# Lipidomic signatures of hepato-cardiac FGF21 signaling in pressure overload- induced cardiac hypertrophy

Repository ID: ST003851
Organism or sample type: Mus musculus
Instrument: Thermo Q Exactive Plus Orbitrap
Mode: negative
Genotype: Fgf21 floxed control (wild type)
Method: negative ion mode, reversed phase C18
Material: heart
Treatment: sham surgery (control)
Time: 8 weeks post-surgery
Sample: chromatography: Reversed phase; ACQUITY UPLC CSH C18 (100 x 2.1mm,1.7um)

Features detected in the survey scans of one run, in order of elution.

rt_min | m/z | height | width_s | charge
8.76 | 201.9400 | 3.6e5 | 25 | -
8.76 | 838.5974 | 1.9e5 | 11 | 1
8.76 | 161.8883 | 8.8e4 | 23 | -
8.76 | 899.5835 | 8.7e4 | 15 | -
8.78 | 202.9388 | 3.9e5 | 24 | -
8.78 | 770.5717 | 3.9e5 | 11 | -
8.78 | 198.9409 | 3.5e5 | 25 | -
8.78 | 821.5675 | 8.0e4 | 15 | -
8.78 | 772.5774 | 6.2e4 | 10 | -
8.79 | 188.8866 | 4.2e5 | 31 | -
8.79 | 233.9303 | 1.0e5 | 14 | -
8.79 | 742.6326 | 8.3e4 | 34 | -
8.79 | 218.1293 | 6.2e4 | 24 | -
8.79 | 264.9908 | 6.1e4 | 32 | -
8.80 | 187.8878 | 4.0e5 | 14 | -
8.80 | 792.5763 | 1.4e5 | 15 | 1
8.80 | 784.5506 | 8.0e4 | 10 | -
8.80 | 437.0233 | 7.5e4 | 31 | -
8.80 | 319.0025 | 5.9e4 | 29 | -
8.81 | 847.5827 | 2.6e5 | 15 | 1
8.81 | 206.9417 | 2.0e5 | 25 | -
8.81 | 778.5403 | 1.9e5 | 12 | 1
8.81 | 980.5239 | 1.6e5 | 15 | 1
8.81 | 898.5810 | 1.5e5 | 12 | -
8.81 | 820.5642 | 1.4e5 | 14 | -
8.81 | 433.0120 | 8.9e4 | 19 | -
8.81 | 419.0329 | 8.1e4 | 18 | -
8.81 | 469.0297 | 7.4e4 | 59 | -
8.81 | 279.2331 | 7.0e4 | 7 | -
8.81 | 251.1401 | 6.4e4 | 20 | -
8.82 | 200.9392 | 2.2e5 | 23 | -
8.82 | 978.5235 | 1.6e5 | 15 | -
8.82 | 945.5730 | 1.5e5 | 15 | 1
8.82 | 178.8873 | 1.2e5 | 24 | -
8.82 | 176.8866 | 9.6e4 | 26 | -
8.82 | 230.9312 | 8.0e4 | 24 | -
8.82 | 206.9719 | 7.0e4 | 17 | -
8.82 | 163.9123 | 6.1e4 | 17 | -
8.83 | 160.8850 | 1.6e5 | 26 | -
8.83 | 162.8872 | 8.3e4 | 27 | -
8.83 | 633.0373 | 6.5e4 | 26 | -
8.83 | 397.0311 | 6.1e4 | 28 | -
8.84 | 979.5227 | 2.7e5 | 13 | -
8.84 | 172.8886 | 8.3e4 | 23 | -
8.84 | 234.9291 | 7.4e4 | 26 | -
8.85 | 944.5700 | 2.1e5 | 15 | -
8.85 | 771.5751 | 1.8e5 | 12 | -
8.85 | 180.9724 | 1.1e5 | 17 | -
8.85 | 305.0231 | 8.5e4 | 30 | -
8.85 | 387.0270 | 8.0e4 | 59 | -
8.85 | 230.9877 | 6.5e4 | 10 | -
8.85 | 800.5608 | 6.4e4 | 10 | -
8.86 | 175.8877 | 8.7e4 | 26 | -
8.87 | 218.8773 | 1.2e5 | 31 | -
8.87 | 786.5447 | 8.4e4 | 10 | -
8.87 | 487.0208 | 6.1e4 | 56 | -
8.89 | 804.5563 | 2.0e5 | 10 | -
8.89 | 794.5720 | 9.8e4 | 12 | 1
8.89 | 245.0042 | 8.1e4 | 52 | -
8.89 | 341.8578 | 7.4e4 | 20 | -
8.89 | 340.8599 | 6.7e4 | 14 | -
8.89 | 222.9994 | 6.5e4 | 30 | -
8.91 | 158.8919 | 3.8e5 | 29 | -
8.91 | 429.0369 | 6.5e4 | 16 | -
8.92 | 154.9730 | 9.3e4 | 14 | -
8.92 | 451.0393 | 6.3e4 | 54 | -
8.94 | 342.8556 | 9.9e4 | 22 | -
8.94 | 371.0152 | 6.4e4 | 30 | -
8.94 | 205.0086 | 6.0e4 | 26 | -
8.95 | 265.0106 | 7.0e4 | 32 | -
8.96 | 182.9864 | 6.9e4 | 32 | -
8.96 | 231.9313 | 6.6e4 | 12 | -
8.98 | 495.0288 | 6.5e4 | 30 | -
8.99 | 575.0528 | 6.5e4 | 8 | -
9.01 | 210.8475 | 1.4e5 | 5 | -
9.01 | 273.0169 | 9.7e4 | 30 | -
9.01 | 405.0173 | 9.1e4 | 32 | -
9.01 | 226.9943 | 8.8e4 | 31 | -
9.01 | 188.9971 | 8.3e4 | 58 | -
9.01 | 625.0501 | 7.2e4 | 59 | -
9.02 | 750.5455 | 2.5e5 | 11 | -
9.02 | 243.8239 | 1.9e5 | 9 | -
9.02 | 608.5268 | 7.8e4 | 8 | -
9.02 | 541.0506 | 6.1e4 | 40 | -
9.05 | 206.8500 | 1.8e5 | 14 | -
9.05 | 712.5294 | 8.9e4 | 10 | -
9.05 | 211.8462 | 7.1e4 | 14 | -
9.05 | 235.1085 | 6.5e4 | 58 | -
9.05 | 413.0258 | 6.2e4 | 34 | -
9.05 | 597.0188 | 6.0e4 | 32 | -
9.07 | 946.4231 | 3.9e5 | 10 | -
9.07 | 914.4713 | 2.6e5 | 15 | -
9.07 | 770.5516 | 2.5e5 | 10 | -
9.07 | 176.8582 | 1.5e5 | 6 | -
9.07 | 415.0215 | 8.6e4 | 32 | -
9.07 | 507.0285 | 7.9e4 | 11 | -
9.07 | 315.0077 | 6.5e4 | 32 | -
9.07 | 651.0291 | 6.5e4 | 5 | -
9.08 | 791.6196 | 2.1e5 | 14 | -
9.08 | 317.0062 | 7.5e4 | 27 | -
